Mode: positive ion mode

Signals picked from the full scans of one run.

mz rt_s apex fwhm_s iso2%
403.306 1029 8.4e1 9 -
772.611 1029 8.2e1 7 -
470.475 1029 8.1e1 5 -
146.986 1029 7.5e1 17 -
744.730 1029 5.6e1 8 -
413.281 1029 4.6e1 5 -
553.546 1030 1.6e2 14 -
512.415 1030 1.5e2 8 -
447.363 1030 1.2e2 7 -
746.576 1030 1.2e2 28 -
540.438 1030 9.4e1 7 -
484.490 1030 9.3e1 44 -
661.518 1030 9.0e1 4 -
812.654 1030 4.2e1 4 -
599.527 1030 1.5e2 3 -
498.503 1030 1.3e2 26 -
668.610 1030 1.2e2 3 -
732.718 1030 7.9e1 9 -
528.547 1030 6.5e1 3 -
703.549 1031 1.2e2 15 -
691.683 1031 1.1e2 20 -
701.574 1031 9.0e1 6 -
716.702 1031 8.3e1 12 -
555.579 1031 7.0e1 4 -
481.446 1031 1.6e2 13 -
477.422 1031 1.6e2 7 -
609.616 1031 1.5e2 6 -
450.404 1031 1.5e2 46 -
664.463 1031 1.5e2 9 -
459.358 1031 1.4e2 26 -
625.534 1031 1.2e2 7 -
731.499 1031 1.2e2 6 -
747.547 1031 1.1e2 5 -
736.557 1031 9.7e1 5 -
685.439 1031 9.0e1 5 -
679.690 1031 8.1e1 3 -
653.672 1031 7.8e1 4 -
354.304 1031 5.8e1 4 -
556.588 1031 5.7e1 6 -
595.600 1032 1.7e2 11 -
357.268 1032 1.5e2 13 -
709.528 1032 1.4e2 6 -
611.628 1032 9.8e1 5 -
421.351 1032 9.0e1 8 -
525.420 1032 7.4e1 6 -
352.311 1032 6.0e1 7 -
444.349 1032 5.8e1 15 -
599.515 1032 1.7e2 6 -
381.328 1032 9.4e1 31 -
754.665 1032 8.4e1 3 -
500.414 1032 8.3e1 4 -
761.588 1032 7.3e1 4 -
412.391 1032 7.0e1 8 -
758.574 1032 6.3e1 3 -
834.627 1032 5.4e1 3 -
658.623 1033 1.7e2 7 -
467.430 1033 1.6e2 17 -
487.388 1033 1.6e2 7 -
668.602 1033 1.6e2 4 -
423.353 1033 1.3e2 3 -
596.508 1033 1.3e2 5 -
405.323 1033 1.2e2 61 -
617.587 1033 1.2e2 2 -
393.324 1033 1.2e2 4 -
415.307 1033 1.2e2 38 -
597.612 1033 1.1e2 19 -
582.490 1033 1.1e2 14 -
611.522 1033 9.9e1 4 -
380.333 1033 9.8e1 15 -
667.571 1033 9.6e1 3 -
402.299 1033 6.3e1 12 -
458.369 1033 6.0e1 6 -
787.632 1033 5.9e1 4 -
708.733 1033 5.8e1 5 -
413.385 1033 4.9e1 6 -
699.603 1034 1.6e2 9 -
626.554 1034 1.5e2 8 -
527.436 1034 1.5e2 25 -
511.499 1034 1.4e2 47 -
407.338 1034 1.4e2 9 -
273.173 1034 1.0e2 10 -
652.563 1034 1.0e2 3 -
569.590 1034 9.4e1 7 -
745.574 1034 6.5e1 6 -
569.485 1034 1.2e2 4 -
489.418 1034 1.2e2 6 -
702.684 1034 1.2e2 13 -
436.392 1034 1.2e2 22 -
616.479 1034 1.1e2 4 -
716.693 1034 1.0e2 3 -
710.648 1034 9.7e1 3 -
645.618 1034 9.7e1 6 -
711.608 1034 9.5e1 19 -
718.710 1034 8.0e1 12 -
472.390 1034 7.3e1 3 -
749.574 1034 7.3e1 7 -
427.403 1034 5.4e1 9 -
712.628 1035 1.4e2 9 -
647.618 1035 1.4e2 8 -
408.359 1035 1.1e2 36 -
417.317 1035 1.1e2 9 -
483.397 1035 1.0e2 3 -
645.514 1035 7.2e1 4 -
688.208 1035 6.8e1 3 -
424.376 1035 1.6e2 14 -
641.566 1035 1.2e2 3 -
706.713 1035 9.6e1 5 -
786.641 1035 6.7e1 9 -
624.537 1036 9.9e1 13 -
584.616 1036 8.5e1 4 -
623.519 1036 8.2e1 3 -
426.402 1036 8.0e1 5 -
718.562 1036 6.1e1 5 -
458.374 1036 5.6e1 6 -
657.579 1036 1.5e2 5 -
488.416 1036 1.3e2 21 -
726.644 1036 1.3e2 9 -
655.566 1036 1.2e2 10 -
694.705 1036 9.4e1 5 -
659.628 1036 9.2e1 5 -
406.338 1036 8.0e1 7 -
654.588 1037 1.6e2 9 -
475.399 1037 1.6e2 11 -
613.529 1037 1.5e2 12 -
635.626 1037 1.5e2 8 -
597.505 1037 1.5e2 14 -
366.324 1037 1.1e2 34 -
705.530 1037 7.4e1 4 -
724.674 1037 6.9e1 5 -
525.413 1037 6.6e1 7 -
512.421 1037 1.5e2 10 -
698.222 1037 1.4e2 8 56
395.341 1037 1.2e2 51 -
568.472 1037 1.1e2 21 -
702.674 1037 1.1e2 3 -
421.358 1037 9.0e1 2 -
555.570 1037 8.4e1 5 -
706.720 1037 7.9e1 5 -
692.601 1037 7.3e1 5 -
625.650 1037 6.9e1 4 -
918.715 1037 6.4e1 5 -
473.376 1038 1.6e2 30 -
429.327 1038 1.1e2 5 -
596.495 1038 1.1e2 13 -
338.350 1038 9.9e1 5 -
616.468 1038 8.9e1 3 -
693.708 1038 5.9e1 6 -
542.565 1038 5.8e1 16 -
800.642 1038 5.6e1 5 -
557.476 1038 1.7e2 6 -
543.460 1038 1.5e2 17 -
472.389 1038 7.3e1 3 -
733.575 1038 6.9e1 4 -
761.585 1038 6.4e1 8 -
598.522 1039 1.7e2 8 -
609.604 1039 1.7e2 9 -
666.682 1039 1.4e2 4 -
569.473 1039 1.4e2 8 -
384.357 1039 5.4e1 4 -
432.354 1039 5.4e1 7 -
657.570 1039 1.6e2 4 -
633.606 1039 1.4e2 3 -
595.482 1039 8.1e1 3 -
533.369 1039 7.9e1 5 -
725.620 1039 7.7e1 9 -
403.309 1039 7.2e1 14 -
760.596 1039 6.7e1 4 -
398.373 1039 6.2e1 3 -
567.565 1040 1.5e2 13 -
770.582 1040 1.5e2 5 -
407.340 1040 1.5e2 17 -
513.418 1040 1.2e2 7 -
569.579 1040 1.2e2 13 -
541.439 1040 1.1e2 8 -
713.624 1040 1.1e2 8 -
422.378 1040 9.7e1 5 -
716.701 1040 8.6e1 5 -
724.641 1040 8.3e1 5 -
434.377 1040 8.0e1 9 -
392.310 1040 6.8e1 7 -
687.659 1040 6.6e1 5 -
352.305 1040 5.4e1 5 -
703.692 1040 5.0e1 4 -
623.628 1040 1.3e2 4 -
775.545 1040 1.1e2 3 -
718.718 1040 8.6e1 6 -
383.344 1040 8.3e1 4 -
717.694 1040 5.5e1 6 -
630.481 1040 5.4e1 5 -
670.606 1041 1.6e2 5 -
640.571 1041 1.5e2 7 -
451.403 1041 1.5e2 6 -
512.412 1041 1.4e2 3 -
658.516 1041 1.4e2 21 -
357.264 1041 1.4e2 6 -
688.672 1041 1.4e2 4 -
397.349 1041 1.2e2 34 -
688.532 1041 1.1e2 9 -
409.360 1041 1.0e2 16 -
693.509 1041 9.3e1 4 -
